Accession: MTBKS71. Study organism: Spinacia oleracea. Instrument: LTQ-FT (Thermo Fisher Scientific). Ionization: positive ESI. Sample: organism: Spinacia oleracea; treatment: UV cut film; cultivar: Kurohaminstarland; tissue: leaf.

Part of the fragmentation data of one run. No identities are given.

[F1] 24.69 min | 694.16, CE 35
219.26[107],255.30[112],285.39[179],345.34[88],355.42[91],409.32[163],427.29[375],445.20[848],446.30[111],449.86[123],465.30[98],472.47[87],474.10[122],504.68[128],506.00[86],535.91[265],537.15[177],550.40[222],562.20[97],595.49[999],624.92[131],643.40[97],644.48[112],657.15[105],661.28[346],662.15[174],675.27[811],676.21[130]

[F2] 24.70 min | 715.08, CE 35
245.03[38],263.00[37],305.01[150],333.07[50],367.11[360],376.84[69],381.17[50],390.91[28],408.97[792],418.98[81],423.05[80],450.87[304],468.13[22],468.77[127],478.69[65],480.78[191],490.86[51],510.65[74],522.16[57],522.88[207],532.78[150],540.78[342],550.78[122],582.77[911],594.24[60],594.93[184],654.67[999]

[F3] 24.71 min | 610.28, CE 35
174.24[31],192.18[26],195.12[155],224.23[34],236.22[98],336.18[21],365.25[141],366.31[43],368.15[117],380.22[22],397.24[970],398.23[246],434.21[22],436.10[127],437.14[24],448.15[999],449.14[229],577.21[242],578.26[87],591.20[22],592.24[30]

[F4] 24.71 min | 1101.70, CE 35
339.11[73],372.19[37],391.33[29],485.24[189],486.26[81],504.24[44],514.20[33],536.27[53],607.31[83],637.42[26],647.22[284],665.29[999],834.35[26],874.38[29],891.32[32],892.26[51],970.41[60],988.25[27],1043.31[173],1073.43[32],1083.48[233]

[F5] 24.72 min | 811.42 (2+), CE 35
308.25[52],439.27[29],666.05[262],666.94[60],671.17[30],680.03[953],680.90[232],722.67[246],723.39[69],727.68[69],728.42[31],736.26[550],736.95[999],787.75[79],788.47[168],793.14[74],793.81[43],794.55[36],994.44[75],995.45[51],1065.36[85],1066.45[85],1164.46[225],1165.48[235],1166.48[53],1221.47[119],1222.50[134],1223.50[39]

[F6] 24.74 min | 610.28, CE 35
174.23[37],195.18[157],224.15[36],236.12[80],365.19[139],366.23[41],368.11[119],369.22[24],397.17[999],398.20[218],434.14[28],436.17[125],437.24[27],448.20[929],449.21[219],577.18[227],578.30[99],591.26[24],592.25[33]

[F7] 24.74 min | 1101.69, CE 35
339.12[66],391.34[34],485.21[182],486.20[57],504.19[41],514.24[29],536.28[24],598.29[30],607.29[128],619.30[21],632.44[21],637.26[21],647.17[258],665.26[999],745.34[29],834.23[35],891.21[39],892.31[61],970.26[22],988.38[35],1043.28[156],1083.57[270]

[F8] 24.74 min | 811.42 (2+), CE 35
308.16[45],657.48[33],665.75[130],666.43[222],680.03[840],680.83[175],681.46[30],722.62[228],723.47[69],727.61[96],728.31[44],736.27[621],736.93[999],737.89[35],788.11[222],788.96[60],793.04[112],793.90[55],994.40[76],995.36[39],1065.41[123],1066.39[90],1164.43[229],1165.47[243],1166.49[64],1221.47[114],1222.48[117],1223.43[42]

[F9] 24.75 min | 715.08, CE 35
245.03[64],305.14[121],333.13[50],367.05[512],376.71[73],381.00[60],409.02[939],418.92[58],450.88[270],468.70[182],480.74[236],488.86[41],510.56[90],522.72[354],532.76[81],537.13[28],539.82[30],540.77[394],550.75[68],582.78[999],594.29[44],594.95[188],654.14[88],654.83[877],678.58[61],695.30[64],697.23[68],698.24[27]

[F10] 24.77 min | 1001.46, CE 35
339.09[92],404.73[108],465.59[188],472.26[164],591.39[52],624.39[124],638.06[316],638.72[208],655.34[100],662.17[171],723.16[210],749.68[84],753.21[122],781.35[266],807.32[220],826.40[172],827.33[306],832.48[813],833.13[76],881.89[402],907.87[425],979.96[999],982.40[416],983.05[398],985.67[432]

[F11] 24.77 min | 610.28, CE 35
174.15[33],192.13[27],195.11[169],224.24[28],236.20[91],336.33[28],348.26[24],365.19[129],366.29[52],368.18[129],369.31[22],397.18[992],398.19[209],413.23[20],434.18[29],436.14[144],437.23[22],448.18[999],449.25[230],577.27[242],578.36[89],591.28[22],592.22[25]

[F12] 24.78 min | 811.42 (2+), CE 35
308.26[37],421.18[31],666.06[219],666.88[29],679.73[346],680.42[420],681.46[21],722.63[194],723.47[51],727.73[59],728.40[21],736.61[999],737.54[164],788.05[165],793.21[52],794.08[42],994.34[45],1065.42[81],1066.41[50],1164.43[171],1165.48[138],1166.44[46],1221.47[102],1222.49[74],1223.53[24]
